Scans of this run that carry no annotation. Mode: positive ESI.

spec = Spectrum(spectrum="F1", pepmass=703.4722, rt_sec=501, mz=[88.0834, 103.0390, 117.0907, 141.0396, 151.0882, 175.0385, 203.0749, 206.1460, 226.9572, 233.1744, 267.1020, 278.9112, 313.1905, 331.2095, 340.8754, 361.1858, 373.2490, 389.2530, 411.2460, 458.8499, 533.3577, 572.0301, 644.7441, 644.7523, 651.3970, 659.2890, 697.4240, 701.4280], I=[323, 604, 590, 304, 327, 304, 318, 304, 350, 286, 318, 442, 383, 313, 364, 387, 396, 456, 304, 456, 295, 304, 318, 313, 594, 401, 318, 1000])

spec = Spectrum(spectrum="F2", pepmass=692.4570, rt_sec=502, mz=[89.0587, 99.0833, 101.0601, 108.0862, 117.0926, 139.0787, 149.1283, 175.1337, 319.1787, 347.2044, 376.2589, 383.2164, 419.7535, 433.2349, 448.7648, 489.8163, 491.2793, 498.8077, 610.3928, 631.0954, 634.7573, 635.0946, 635.4077, 663.4587, 663.9557, 664.4566, 689.4716, 692.4556], I=[21, 21, 22, 22, 22, 24, 22, 35, 22, 31, 24, 39, 23, 21, 22, 24, 31, 22, 23, 22, 26, 51, 22, 39, 39, 36, 25, 1000])

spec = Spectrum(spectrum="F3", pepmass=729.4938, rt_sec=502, mz=[108.0858, 115.0768, 117.0921, 131.0733, 175.1401, 200.0953, 211.1578, 223.0728, 229.1304, 309.2208, 331.2068, 341.2112, 347.2156, 367.1221, 399.2904, 449.2787, 659.2997, 668.7670, 668.7858, 669.4255, 682.2940, 692.4504, 692.9556, 693.4478, 709.1396, 717.2676, 727.9769, 729.4904], I=[49, 42, 64, 40, 39, 50, 40, 42, 47, 40, 50, 44, 41, 46, 46, 90, 83, 47, 44, 42, 46, 139, 81, 43, 65, 44, 55, 1000])

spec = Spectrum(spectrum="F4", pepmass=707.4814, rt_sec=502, mz=[95.0876, 99.0806, 115.0780, 117.0903, 215.0610, 221.1440, 229.1709, 301.2117, 305.2415, 313.2083, 341.2442, 344.7787, 351.2420, 379.2883, 389.1466, 437.2128, 650.4487, 650.7783, 651.5189, 670.4733, 685.4288, 696.4655, 704.0951, 704.4691, 704.8053, 705.4793, 705.5255, 707.4821], I=[31, 31, 33, 46, 29, 29, 32, 46, 29, 30, 30, 31, 30, 41, 30, 30, 30, 31, 32, 48, 29, 37, 34, 33, 41, 85, 37, 1000])

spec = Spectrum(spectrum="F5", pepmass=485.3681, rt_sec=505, mz=[95.0882, 115.0755, 133.1076, 136.0642, 139.0557, 164.1071, 178.0783, 212.1425, 222.9287, 225.9218, 256.2650, 285.2634, 291.1458, 296.1982, 297.0297, 299.0307, 319.3692, 322.8710, 331.2202, 359.2295, 467.3484, 470.3732, 482.4574, 482.5405, 483.2858, 483.3145, 483.3942, 485.3700], I=[82, 86, 86, 81, 104, 90, 92, 98, 82, 79, 75, 79, 78, 88, 91, 78, 92, 100, 87, 91, 79, 78, 77, 84, 100, 83, 104, 1000])

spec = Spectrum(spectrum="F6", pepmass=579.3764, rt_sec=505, mz=[112.0461, 142.9391, 255.1665, 294.1759, 301.1519, 301.2129, 329.1993, 331.2142, 389.2536, 433.2757, 437.2432, 445.2793, 447.2970, 459.3312, 459.3854, 460.3357, 461.3311, 477.3438, 478.3305, 519.3516, 519.4081, 520.3182, 520.3524, 521.3576, 576.7142, 577.3669, 577.7089, 579.3749], I=[106, 91, 87, 90, 131, 299, 116, 95, 100, 179, 95, 91, 108, 1000, 100, 289, 95, 306, 163, 339, 127, 145, 197, 140, 184, 91, 140, 343])

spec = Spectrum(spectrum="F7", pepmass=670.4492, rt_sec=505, mz=[158.0970, 175.1326, 186.1231, 233.1752, 240.0484, 295.1246, 301.1486, 345.7082, 355.1567, 361.2209, 393.1714, 396.2362, 399.2891, 419.2759, 429.2588, 447.2575, 483.2874, 523.6933, 545.3769, 568.8793, 586.2549, 610.0797, 641.4468, 641.9490, 642.9498, 667.4810, 668.4240, 670.4485], I=[30, 44, 27, 43, 26, 33, 26, 26, 26, 31, 28, 26, 26, 36, 31, 31, 26, 27, 26, 35, 31, 29, 85, 57, 38, 27, 30, 1000])

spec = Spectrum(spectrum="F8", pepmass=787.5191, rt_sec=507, mz=[87.0461, 101.1005, 103.0366, 108.0886, 115.0773, 157.0983, 175.1336, 190.9074, 209.1126, 219.1628, 235.1206, 391.2119, 423.3676, 432.8692, 446.2310, 447.3051, 449.2471, 479.2609, 489.3229, 507.3006, 507.3485, 593.3748, 610.7542, 659.9417, 758.5230, 759.0128, 759.5121, 787.5176], I=[29, 24, 26, 59, 24, 25, 39, 31, 26, 24, 26, 26, 23, 24, 23, 29, 24, 26, 27, 24, 29, 25, 27, 29, 42, 37, 26, 1000])

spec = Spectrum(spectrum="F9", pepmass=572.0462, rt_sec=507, mz=[101.0425, 109.1004, 114.0857, 124.0822, 144.0767, 215.1786, 222.0565, 284.3014, 291.2808, 295.1102, 295.9441, 301.2164, 322.1740, 322.1990, 322.8757, 328.2415, 350.3245, 371.2528, 374.1619, 382.2302, 411.8104, 447.2268, 447.3012, 458.3348, 466.2722, 553.3248, 569.5410, 572.0406], I=[226, 223, 248, 230, 288, 245, 237, 292, 256, 245, 234, 438, 241, 278, 241, 226, 234, 237, 230, 241, 281, 292, 288, 219, 237, 230, 463, 1000])

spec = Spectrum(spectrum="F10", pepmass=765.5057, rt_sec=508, mz=[108.0851, 117.0918, 119.0865, 122.1145, 137.1091, 144.0811, 150.9206, 157.1004, 175.1370, 233.1726, 234.1729, 289.1213, 303.1548, 331.2061, 375.2073, 387.2358, 397.1726, 461.2642, 463.2466, 463.3022, 591.3604, 639.1072, 676.4297, 715.5289, 736.9973, 737.5006, 763.4766, 765.5059], I=[23, 24, 18, 18, 20, 21, 18, 34, 25, 24, 25, 23, 28, 18, 21, 19, 19, 18, 19, 17, 19, 17, 18, 21, 18, 17, 27, 1000])

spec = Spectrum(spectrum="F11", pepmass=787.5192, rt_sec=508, mz=[107.0809, 108.0892, 115.0740, 120.0887, 133.0932, 186.1222, 197.1650, 213.1096, 233.1753, 235.1657, 275.1264, 389.2545, 443.8142, 447.2991, 563.4131, 582.9402, 641.3862, 675.4529, 723.7202, 732.4852, 758.5282, 763.6112, 767.0045, 768.5578, 776.0879, 785.5009, 785.9715, 787.5186], I=[27, 25, 37, 30, 25, 35, 30, 25, 68, 33, 26, 45, 26, 28, 30, 26, 30, 26, 27, 37, 27, 32, 26, 29, 26, 28, 26, 1000])

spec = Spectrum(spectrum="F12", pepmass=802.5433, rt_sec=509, mz=[79.0638, 87.0440, 109.1022, 133.0851, 157.1029, 157.1206, 158.1250, 175.1317, 186.1245, 235.1108, 327.2247, 331.1449, 363.2018, 406.3291, 421.2408, 430.1508, 446.3053, 603.4236, 645.4250, 693.4528, 718.9789, 725.4915, 734.4234, 765.4951, 769.4974, 799.4986, 800.5066, 802.5421], I=[39, 29, 33, 28, 27, 57, 39, 75, 30, 28, 37, 28, 37, 27, 28, 28, 28, 40, 34, 27, 29, 27, 31, 44, 30, 53, 28, 1000])

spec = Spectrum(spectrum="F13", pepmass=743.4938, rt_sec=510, mz=[79.0657, 108.0878, 117.0940, 137.1080, 157.1042, 163.1046, 202.1256, 209.1123, 233.1799, 303.1481, 313.2044, 327.2259, 331.2137, 361.1845, 394.0966, 417.2224, 429.3022, 447.2909, 463.2970, 535.3076, 572.3530, 593.3553, 683.8077, 714.4959, 727.1636, 737.4927, 741.6826, 743.4917], I=[35, 18, 27, 15, 16, 15, 16, 15, 21, 20, 17, 20, 21, 22, 15, 16, 17, 19, 16, 21, 16, 19, 16, 18, 16, 18, 17, 1000])

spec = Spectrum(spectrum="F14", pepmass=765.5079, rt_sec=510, mz=[103.0416, 108.0872, 115.0750, 117.0942, 131.0736, 175.1350, 186.1250, 215.1620, 251.1942, 287.1658, 288.1573, 327.2259, 331.2298, 357.1887, 379.1619, 437.2041, 447.2951, 463.2530, 526.3467, 570.8938, 642.4341, 703.4566, 736.4930, 737.4994, 743.1288, 758.5483, 762.4752, 765.5040], I=[34, 38, 61, 36, 29, 32, 30, 39, 30, 29, 27, 82, 30, 29, 40, 41, 56, 43, 28, 32, 32, 29, 39, 60, 28, 28, 30, 1000])

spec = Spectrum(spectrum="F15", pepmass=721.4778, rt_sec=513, mz=[90.9748, 101.1000, 103.0443, 117.0915, 137.1227, 151.0840, 175.1317, 286.7238, 295.6999, 317.1603, 327.2360, 331.2131, 371.2395, 389.2562, 391.2573, 433.2411, 447.2750, 481.3018, 601.0522, 661.9367, 689.0922, 692.4714, 692.9866, 699.4583, 709.7746, 719.4886, 719.7985, 721.4759], I=[16, 17, 19, 36, 19, 16, 29, 16, 18, 34, 23, 16, 18, 17, 17, 17, 19, 19, 16, 28, 16, 28, 22, 16, 16, 19, 20, 1000])

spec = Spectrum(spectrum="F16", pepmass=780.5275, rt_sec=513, mz=[79.0424, 103.0381, 131.0755, 136.0632, 137.1064, 185.0331, 193.1185, 229.0625, 239.1481, 280.1773, 334.1969, 335.2589, 347.8788, 373.2361, 389.2680, 391.1975, 428.3170, 435.2675, 447.3018, 460.8214, 468.3104, 576.7780, 616.3745, 722.7990, 743.4625, 753.7206, 776.9821, 780.5272], I=[32, 32, 33, 40, 45, 33, 39, 41, 35, 34, 34, 35, 35, 35, 32, 34, 33, 31, 38, 40, 34, 31, 40, 32, 38, 38, 39, 1000])

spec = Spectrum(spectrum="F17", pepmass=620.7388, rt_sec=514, mz=[108.0859, 125.9923, 175.1322, 186.9145, 208.9622, 240.9221, 245.9437, 247.9354, 269.0920, 289.9478, 291.9481, 373.9740, 393.9713, 394.9878, 413.9779, 415.9772, 448.2880, 455.9919, 475.9991, 477.9933, 525.2949, 540.0084, 558.0235, 561.7805, 566.0480, 596.3926, 605.3980, 620.7405], I=[116, 104, 147, 104, 107, 118, 145, 119, 112, 119, 130, 148, 111, 109, 205, 141, 115, 214, 141, 390, 130, 525, 256, 109, 135, 152, 120, 1000])

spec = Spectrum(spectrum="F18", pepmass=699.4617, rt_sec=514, mz=[79.0634, 87.0454, 117.0892, 137.1106, 139.0730, 158.9713, 164.9366, 215.1638, 241.9160, 301.1448, 302.1502, 345.2011, 389.2215, 406.3348, 417.2630, 419.2715, 447.2573, 639.4222, 639.7641, 640.0882, 641.4415, 659.6094, 670.4554, 670.9443, 672.4249, 678.7443, 696.4423, 699.4589], I=[58, 43, 51, 38, 39, 48, 46, 40, 44, 38, 42, 53, 43, 48, 37, 40, 51, 36, 61, 45, 37, 42, 56, 48, 40, 37, 69, 1000])

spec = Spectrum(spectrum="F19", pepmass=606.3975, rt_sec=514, mz=[102.0674, 115.0727, 144.0768, 164.9417, 175.1355, 184.0333, 186.1200, 213.0678, 332.2177, 421.2603, 445.1361, 445.2871, 447.2979, 491.2953, 498.2953, 505.3411, 548.0438, 550.4525, 563.3692, 567.3144, 591.7245, 597.3449, 603.7031, 604.4005, 606.3993], I=[145, 116, 139, 114, 129, 120, 136, 118, 118, 120, 120, 138, 145, 116, 132, 167, 136, 132, 169, 123, 120, 167, 127, 143, 1000])

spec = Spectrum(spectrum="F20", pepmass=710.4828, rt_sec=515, mz=[99.0777, 108.0824, 117.0929, 128.9556, 155.0976, 220.1628, 257.1031, 278.1635, 283.0320, 295.1829, 301.2293, 366.2603, 451.2596, 492.3666, 607.3607, 607.4261, 651.4150, 654.0811, 654.4310, 655.0885, 655.3836, 655.7858, 665.4207, 684.1257, 706.9453, 707.4679, 707.9729, 708.4580], I=[573, 527, 901, 573, 641, 511, 527, 511, 542, 511, 1000, 511, 511, 580, 519, 580, 588, 550, 511, 634, 519, 550, 595, 511, 657, 702, 763, 542])

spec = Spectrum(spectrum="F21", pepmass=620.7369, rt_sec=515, mz=[103.0089, 108.0873, 117.0936, 131.0728, 289.9554, 290.0060, 290.9303, 319.2282, 331.9588, 352.9489, 389.2538, 393.9748, 411.9926, 413.9823, 415.9785, 445.2829, 455.2897, 475.9987, 477.9939, 491.2815, 540.0081, 558.0224, 566.0490, 608.3875, 617.4358, 618.0672, 619.0375, 620.7357], I=[140, 136, 166, 136, 142, 145, 183, 176, 152, 167, 202, 278, 133, 138, 195, 162, 164, 287, 278, 169, 677, 307, 259, 142, 185, 136, 133, 1000])

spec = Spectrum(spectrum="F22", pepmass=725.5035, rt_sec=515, mz=[103.0781, 117.0903, 131.0738, 170.0512, 186.1211, 192.1301, 194.1192, 233.1718, 302.7171, 313.1956, 347.1998, 369.2759, 405.2464, 447.2984, 463.2920, 521.3323, 535.3572, 563.3734, 637.4047, 664.0869, 668.7839, 692.9886, 695.4374, 696.4648, 721.9753, 722.4768, 722.9811, 723.4722], I=[127, 117, 234, 115, 143, 136, 127, 139, 120, 148, 163, 122, 170, 117, 227, 163, 148, 136, 158, 120, 196, 157, 239, 119, 1000, 759, 282, 184])

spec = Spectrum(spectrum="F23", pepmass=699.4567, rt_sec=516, mz=[97.8535, 103.0393, 133.0911, 244.0562, 246.8968, 292.0988, 332.1804, 358.8474, 361.2160, 389.2238, 389.2490, 402.8124, 410.2576, 429.2716, 505.3188, 536.1279, 639.4158, 640.0823, 644.0922, 644.4274, 644.7673, 665.0757, 670.4537, 670.9595, 671.4538, 691.6464, 696.4139, 699.4583], I=[18, 32, 20, 21, 19, 18, 29, 25, 33, 31, 31, 18, 18, 18, 23, 18, 31, 18, 20, 18, 19, 18, 53, 41, 24, 20, 18, 1000])

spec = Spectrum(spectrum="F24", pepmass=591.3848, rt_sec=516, mz=[86.9375, 89.0634, 117.0909, 118.0916, 133.0804, 147.1020, 175.1300, 188.1191, 291.2127, 382.2254, 389.2498, 397.2361, 401.7578, 418.2364, 425.2501, 487.3427, 505.3267, 506.3083, 556.3378, 566.7016, 567.0516, 567.3461, 571.0255, 571.6907, 588.6925, 589.4466, 591.3827], I=[95, 156, 150, 98, 99, 106, 115, 100, 112, 153, 128, 137, 99, 114, 100, 102, 103, 99, 99, 148, 95, 134, 98, 103, 124, 100, 1000])

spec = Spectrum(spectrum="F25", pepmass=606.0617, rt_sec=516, mz=[103.0414, 117.0884, 133.0860, 163.1104, 177.1181, 219.1218, 255.1530, 257.0892, 300.8268, 327.2278, 349.8515, 354.0807, 371.2281, 405.2011, 408.7852, 409.2717, 460.7880, 505.3224, 514.0314, 534.2791, 549.8467, 551.3650, 562.3606, 603.4153, 603.6827, 604.1467, 604.4119, 606.0548], I=[107, 100, 110, 107, 115, 104, 110, 121, 161, 204, 100, 150, 108, 96, 115, 116, 112, 118, 100, 96, 172, 236, 121, 145, 99, 132, 195, 1000])

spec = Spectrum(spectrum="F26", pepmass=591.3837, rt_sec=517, mz=[111.0680, 115.0737, 144.0748, 145.0979, 146.0453, 155.0993, 175.1299, 212.0929, 295.1610, 296.1557, 331.2027, 382.7345, 387.2514, 389.2483, 400.2845, 447.3008, 448.3062, 469.2943, 505.3343, 520.2652, 545.3777, 547.6921, 553.3500, 572.9745, 588.6885, 589.3593, 589.7060, 591.3846], I=[115, 110, 98, 115, 103, 96, 149, 100, 100, 95, 123, 115, 146, 166, 108, 138, 123, 185, 115, 103, 102, 109, 95, 103, 106, 119, 96, 1000])

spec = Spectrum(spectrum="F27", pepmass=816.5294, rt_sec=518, mz=[99.0807, 103.0383, 136.1016, 139.1145, 157.1062, 172.0941, 175.1325, 186.1217, 191.0945, 302.1867, 313.2071, 315.1859, 362.8614, 373.2078, 380.7458, 409.1025, 447.2856, 449.2364, 500.2829, 623.3710, 701.2360, 741.5172, 765.2577, 781.0443, 788.0234, 809.1880, 814.0934, 816.5288], I=[28, 25, 26, 24, 29, 24, 34, 59, 26, 26, 27, 24, 24, 23, 24, 26, 31, 30, 24, 34, 34, 24, 26, 31, 34, 27, 30, 1000])

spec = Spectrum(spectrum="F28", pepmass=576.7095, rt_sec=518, mz=[103.0453, 110.0959, 119.0245, 189.0963, 222.9537, 250.1276, 273.1815, 301.1392, 313.1953, 331.2194, 372.2509, 375.2138, 389.2523, 401.2556, 407.2328, 419.2572, 420.8176, 432.2805, 435.9877, 450.6622, 451.3081, 476.2912, 488.3188, 510.4362, 552.0181, 574.4431, 575.0225, 576.7109], I=[128, 134, 136, 126, 143, 121, 126, 147, 158, 143, 186, 126, 138, 121, 128, 177, 121, 121, 128, 134, 121, 122, 121, 136, 149, 147, 202, 1000])

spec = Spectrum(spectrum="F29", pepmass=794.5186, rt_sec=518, mz=[103.0393, 108.0846, 129.1063, 177.1159, 180.8960, 193.1500, 195.1499, 215.1379, 226.9533, 241.1023, 273.1913, 289.1198, 290.1415, 317.1866, 329.1978, 338.8401, 447.2894, 463.2980, 579.3405, 581.7636, 637.3833, 718.4758, 747.4784, 765.4984, 779.0289, 791.5261, 792.6598, 794.5182], I=[43, 46, 25, 43, 23, 28, 23, 25, 23, 23, 26, 23, 23, 23, 26, 23, 25, 36, 24, 23, 35, 23, 29, 26, 25, 24, 24, 1000])

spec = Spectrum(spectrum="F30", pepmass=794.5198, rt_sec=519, mz=[101.0774, 118.0875, 137.1056, 157.1040, 175.1362, 177.1274, 186.1218, 218.9986, 235.1211, 328.7009, 344.2598, 347.1663, 349.2533, 374.7502, 447.2807, 455.2367, 488.3461, 548.3448, 707.9601, 734.1533, 748.1594, 754.4443, 757.5303, 763.7916, 766.0333, 787.1246, 791.8341, 794.5190], I=[18, 18, 20, 20, 27, 22, 20, 18, 21, 21, 20, 22, 20, 20, 19, 21, 20, 20, 19, 19, 23, 20, 20, 21, 35, 23, 32, 1000])

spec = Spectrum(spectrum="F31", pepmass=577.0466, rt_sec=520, mz=[87.0457, 108.0903, 118.0983, 131.0753, 149.1054, 165.0945, 175.1314, 233.1075, 245.0732, 256.3156, 327.2276, 331.2113, 389.2490, 403.2260, 407.2237, 423.7557, 433.1374, 442.2873, 447.2992, 451.0725, 459.1430, 476.7999, 491.3512, 505.3270, 532.3609, 534.3442, 575.0427, 577.0412], I=[141, 139, 122, 161, 115, 129, 166, 120, 116, 127, 127, 169, 115, 125, 157, 115, 125, 136, 138, 113, 125, 113, 143, 153, 127, 115, 116, 1000])

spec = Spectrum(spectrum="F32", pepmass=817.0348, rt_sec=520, mz=[108.0893, 115.0782, 117.0937, 175.1368, 185.8685, 233.1726, 237.1770, 261.2565, 272.2792, 315.1512, 333.1473, 360.2464, 361.8707, 384.2341, 389.2484, 389.3087, 433.0505, 461.3393, 505.3316, 598.7409, 602.5948, 663.7649, 665.4921, 711.4416, 769.4830, 788.5519, 815.0352, 817.0286], I=[102, 56, 66, 55, 60, 88, 55, 67, 57, 58, 74, 57, 55, 64, 73, 63, 63, 60, 68, 65, 57, 63, 53, 61, 66, 71, 140, 1000])

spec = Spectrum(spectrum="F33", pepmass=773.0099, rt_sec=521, mz=[81.0789, 99.0804, 103.0375, 108.0845, 115.0774, 117.0925, 175.1332, 214.0353, 224.1690, 233.1771, 313.2014, 318.0812, 346.2335, 361.1847, 384.1847, 389.2544, 419.2329, 447.2868, 477.2652, 516.8049, 712.7948, 718.1512, 743.5079, 744.0000, 744.5245, 769.1272, 770.8227, 773.0106], I=[21, 18, 27, 20, 19, 51, 32, 18, 21, 25, 28, 20, 19, 28, 20, 19, 28, 21, 22, 20, 20, 18, 23, 36, 30, 19, 23, 1000])

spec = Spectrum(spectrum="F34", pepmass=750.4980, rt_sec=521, mz=[87.0807, 103.0413, 108.0856, 175.1369, 186.1277, 215.1245, 234.1767, 255.1625, 265.2051, 291.2138, 309.0695, 345.2419, 347.2104, 375.2079, 433.2423, 462.2979, 665.1456, 665.4081, 689.5130, 721.4986, 721.9891, 747.4821, 747.5803, 747.8196, 748.1512, 748.3686, 748.4932, 750.4971], I=[19, 39, 30, 37, 22, 19, 20, 17, 17, 17, 17, 22, 20, 32, 20, 18, 18, 19, 19, 31, 28, 40, 17, 74, 18, 20, 36, 1000])

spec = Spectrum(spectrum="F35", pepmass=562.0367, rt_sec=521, mz=[115.0743, 117.0903, 133.0856, 161.0738, 175.1361, 215.1449, 221.0369, 233.0801, 240.9205, 244.8406, 299.1411, 302.2021, 304.1405, 304.9107, 331.2117, 351.2415, 361.8568, 377.1897, 392.1668, 496.3360, 504.7776, 523.3150, 532.8444, 542.8442, 551.3347, 559.4395, 560.3568, 562.0346], I=[188, 159, 166, 171, 149, 205, 200, 200, 212, 149, 149, 152, 147, 178, 198, 152, 200, 161, 164, 157, 154, 239, 149, 154, 157, 234, 149, 1000])

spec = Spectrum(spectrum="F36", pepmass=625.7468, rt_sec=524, mz=[89.0624, 115.0740, 117.0931, 144.0846, 175.1327, 177.1236, 215.1676, 267.1295, 363.2020, 389.2617, 399.2030, 405.2154, 415.9843, 440.2475, 481.2731, 540.0168, 557.4640, 567.3057, 570.7408, 571.0536, 585.3372, 597.3479, 620.4092, 622.0391, 622.7292, 623.0367, 623.3826, 625.7497], I=[90, 117, 130, 84, 143, 104, 78, 84, 133, 125, 80, 81, 80, 88, 135, 141, 79, 107, 79, 78, 78, 144, 96, 153, 133, 428, 373, 1000])

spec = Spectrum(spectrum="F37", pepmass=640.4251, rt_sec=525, mz=[97.0674, 157.0678, 173.1012, 175.1356, 177.1076, 210.0414, 272.1664, 274.2036, 289.1394, 301.2129, 331.2094, 371.2312, 384.1395, 385.2234, 396.2378, 398.7387, 460.3027, 487.3135, 512.8107, 563.3795, 580.7206, 585.7237, 605.1004, 637.6450, 637.7194, 638.1119, 638.4147, 640.4250], I=[70, 58, 54, 98, 76, 57, 55, 62, 62, 76, 67, 81, 57, 61, 76, 58, 58, 57, 60, 87, 65, 70, 59, 64, 65, 55, 62, 1000])

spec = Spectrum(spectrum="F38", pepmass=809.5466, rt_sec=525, mz=[133.0839, 153.1363, 171.0879, 175.1304, 186.1518, 188.0989, 223.1204, 244.1671, 344.8749, 353.1120, 373.2466, 401.1519, 415.2370, 433.2482, 435.6640, 445.2766, 469.3018, 491.2751, 521.3019, 565.7981, 618.3708, 642.4128, 735.6461, 744.0165, 800.1512, 804.1826, 807.5334, 809.5475], I=[54, 55, 76, 57, 68, 69, 59, 59, 60, 60, 56, 57, 56, 55, 58, 59, 77, 55, 60, 72, 64, 57, 59, 93, 58, 182, 105, 1000])

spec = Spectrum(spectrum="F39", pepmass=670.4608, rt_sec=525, mz=[89.0623, 100.0493, 103.0361, 117.0922, 118.0969, 123.9422, 144.0832, 157.1250, 170.1244, 175.1349, 180.1523, 314.2052, 362.2361, 372.2476, 382.9555, 389.2517, 447.2941, 454.2941, 505.3380, 563.3821, 610.0701, 614.7330, 615.0834, 667.4049, 668.4133, 668.4713, 668.8031, 670.4617], I=[21, 11, 11, 18, 12, 13, 16, 14, 11, 14, 12, 16, 12, 15, 14, 33, 14, 14, 19, 18, 20, 17, 12, 26, 15, 12, 13, 1000])

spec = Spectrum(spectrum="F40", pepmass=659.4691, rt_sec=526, mz=[81.0737, 108.0848, 117.0925, 133.0847, 175.1351, 176.1358, 233.1797, 255.1642, 313.2020, 331.2135, 361.1888, 371.2428, 372.0558, 389.2559, 409.2386, 430.2792, 447.2968, 448.3024, 487.3319, 497.3148, 505.3392, 506.3451, 563.3803, 603.4197, 619.4102, 621.4249, 654.7600, 657.0817], I=[198, 274, 241, 203, 219, 159, 305, 305, 231, 184, 196, 282, 157, 683, 157, 159, 1000, 419, 155, 196, 434, 280, 440, 227, 176, 372, 157, 262])

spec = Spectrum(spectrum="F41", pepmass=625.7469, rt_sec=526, mz=[103.0422, 117.0925, 125.0646, 133.0845, 175.1354, 314.2010, 331.2122, 336.0946, 351.9656, 393.2198, 404.7149, 411.7439, 437.2250, 460.0024, 491.8082, 505.3349, 540.9978, 545.3683, 571.0595, 571.3957, 604.0341, 620.0471, 622.0278, 623.0381, 623.3775, 623.7438, 624.0517, 625.7422], I=[116, 61, 65, 71, 126, 62, 63, 59, 88, 86, 59, 64, 63, 63, 95, 59, 68, 71, 67, 85, 59, 63, 105, 219, 162, 63, 66, 1000])

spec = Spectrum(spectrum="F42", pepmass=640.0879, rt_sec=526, mz=[89.0641, 117.0906, 143.0661, 166.0881, 175.0498, 262.1360, 300.1537, 301.2172, 327.2305, 331.2071, 343.2189, 383.2551, 389.2534, 408.7482, 419.2281, 429.7913, 455.2662, 478.3277, 551.3567, 554.8707, 596.3860, 611.3998, 636.9294, 637.4177, 637.4507, 637.7336, 638.3669, 640.0880], I=[140, 311, 126, 126, 127, 135, 131, 147, 191, 188, 200, 157, 178, 138, 166, 144, 126, 151, 131, 127, 140, 127, 171, 138, 138, 137, 127, 1000])

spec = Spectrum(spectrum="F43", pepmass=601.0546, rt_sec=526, mz=[89.0623, 115.0754, 117.0937, 203.0429, 216.1702, 261.1424, 299.1798, 313.2051, 351.2425, 363.1573, 371.2542, 381.2251, 386.7227, 393.2223, 412.2563, 447.2833, 448.2957, 463.2871, 469.2964, 474.2971, 493.5998, 512.3041, 518.3396, 548.3762, 563.8603, 582.3761, 585.8657, 601.0577], I=[205, 285, 274, 191, 228, 194, 191, 305, 205, 245, 245, 199, 211, 271, 211, 239, 251, 225, 248, 214, 331, 199, 191, 194, 191, 208, 217, 1000])

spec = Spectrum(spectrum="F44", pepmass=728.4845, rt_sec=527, mz=[79.0653, 108.0847, 117.0901, 133.0974, 166.0879, 166.1238, 217.9037, 228.2056, 361.1960, 370.2401, 385.1797, 391.1997, 421.9674, 457.9024, 493.2857, 535.3518, 563.3597, 622.3901, 640.9459, 664.4292, 668.7663, 673.4465, 682.2359, 689.8066, 699.4809, 699.9802, 700.0728, 728.4840], I=[16, 17, 22, 15, 15, 15, 15, 15, 16, 16, 17, 16, 18, 15, 15, 21, 19, 16, 16, 16, 16, 17, 15, 15, 60, 63, 20, 1000])

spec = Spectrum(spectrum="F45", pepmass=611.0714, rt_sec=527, mz=[87.0438, 117.0947, 187.1482, 195.1047, 210.1217, 238.9296, 293.1787, 320.2019, 339.2049, 371.2583, 381.2453, 382.7334, 389.2607, 393.2164, 432.2713, 440.2601, 447.2923, 495.2951, 499.3265, 509.3715, 534.8388, 564.1052, 583.9371, 586.1298, 608.7349, 611.0706], I=[117, 61, 59, 57, 65, 58, 59, 66, 65, 68, 67, 61, 70, 91, 59, 103, 129, 79, 67, 58, 78, 66, 61, 66, 78, 1000])

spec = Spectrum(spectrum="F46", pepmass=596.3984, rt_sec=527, mz=[115.0788, 117.0900, 140.0785, 157.1230, 233.1716, 254.8804, 255.1655, 312.3289, 340.1722, 343.2100, 349.1821, 367.2206, 375.2333, 389.2567, 425.7491, 447.2940, 449.2696, 451.2498, 465.2649, 489.3288, 505.3562, 555.4744, 571.3685, 593.3657, 593.7058, 594.2820, 594.3751, 596.3927], I=[117, 171, 74, 109, 79, 74, 97, 96, 72, 80, 72, 73, 107, 163, 92, 113, 88, 108, 77, 77, 76, 74, 79, 81, 109, 76, 100, 1000])

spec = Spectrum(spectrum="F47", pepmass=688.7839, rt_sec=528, mz=[115.0761, 144.0836, 157.1248, 166.0905, 177.1125, 191.1233, 259.1382, 299.8986, 303.1780, 309.1786, 317.2173, 342.2469, 410.2643, 440.2753, 497.3340, 595.3729, 623.4081, 623.4618, 627.2599, 629.4365, 629.7538, 630.0756, 640.4327, 653.4117, 671.7565, 686.0972, 686.7657, 688.7855], I=[59, 60, 57, 52, 48, 63, 48, 47, 48, 48, 50, 52, 78, 82, 52, 58, 69, 60, 49, 94, 69, 122, 52, 48, 48, 67, 142, 1000])

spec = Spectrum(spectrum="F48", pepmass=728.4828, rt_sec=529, mz=[99.0790, 117.0915, 151.0810, 157.1418, 313.2035, 317.2589, 389.2200, 389.2505, 390.2476, 445.2828, 447.3004, 460.3206, 535.3589, 561.3545, 621.8926, 651.4167, 661.9446, 663.1010, 679.4180, 680.4274, 699.4796, 699.9812, 700.4689, 702.7580, 704.1151, 706.1013, 725.4589, 728.4836], I=[29, 77, 23, 23, 36, 24, 40, 34, 29, 29, 27, 24, 26, 28, 23, 24, 32, 25, 32, 24, 46, 32, 25, 24, 34, 25, 25, 1000])

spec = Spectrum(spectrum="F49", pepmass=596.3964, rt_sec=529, mz=[89.0601, 99.0631, 99.1205, 115.0785, 117.0915, 198.9516, 220.9983, 221.1077, 287.1639, 309.1811, 331.2129, 338.3515, 349.1871, 361.7280, 389.2464, 393.2208, 432.3115, 445.2786, 446.2598, 451.2523, 505.3364, 519.0305, 549.2125, 567.3329, 571.2748, 571.3699, 581.3349, 596.3937], I=[68, 68, 63, 62, 105, 60, 69, 70, 61, 62, 92, 70, 124, 60, 162, 128, 66, 85, 65, 94, 87, 60, 74, 66, 72, 66, 77, 1000])

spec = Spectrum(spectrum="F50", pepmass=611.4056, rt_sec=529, mz=[102.0694, 135.0028, 136.0605, 157.1254, 158.9663, 196.8681, 203.0722, 276.1116, 332.1202, 348.2262, 351.2375, 371.2419, 389.7296, 424.7682, 447.2773, 447.3037, 467.3077, 482.9501, 488.8879, 513.8171, 537.3368, 566.6989, 566.7368, 586.3689, 591.3957, 609.4036, 609.8502, 611.4061], I=[201, 175, 144, 170, 192, 157, 148, 153, 151, 157, 184, 153, 162, 153, 146, 146, 157, 157, 168, 159, 146, 162, 173, 148, 197, 175, 159, 1000])

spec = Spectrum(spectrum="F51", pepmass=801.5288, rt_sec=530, mz=[99.0816, 103.0376, 115.0805, 116.0807, 117.0940, 157.1262, 160.1463, 175.1360, 182.8994, 205.1112, 206.1373, 264.1794, 313.1989, 313.2087, 389.2605, 389.6663, 416.0410, 417.2462, 419.2245, 496.3351, 563.3799, 734.9625, 767.4854, 772.5258, 793.6815, 796.0587, 799.4861, 801.5302], I=[32, 32, 21, 18, 22, 24, 20, 20, 18, 19, 18, 20, 19, 29, 31, 18, 22, 22, 24, 19, 20, 22, 21, 27, 20, 19, 45, 1000])

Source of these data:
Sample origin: Mus musculus
Acquired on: maXis
Run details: time: day of treatment: d1; treatment stage: Treatment; material: feces; treatment: GOS in drinking water; method: C18 reverse phase, positive ESI LC-MS/MS
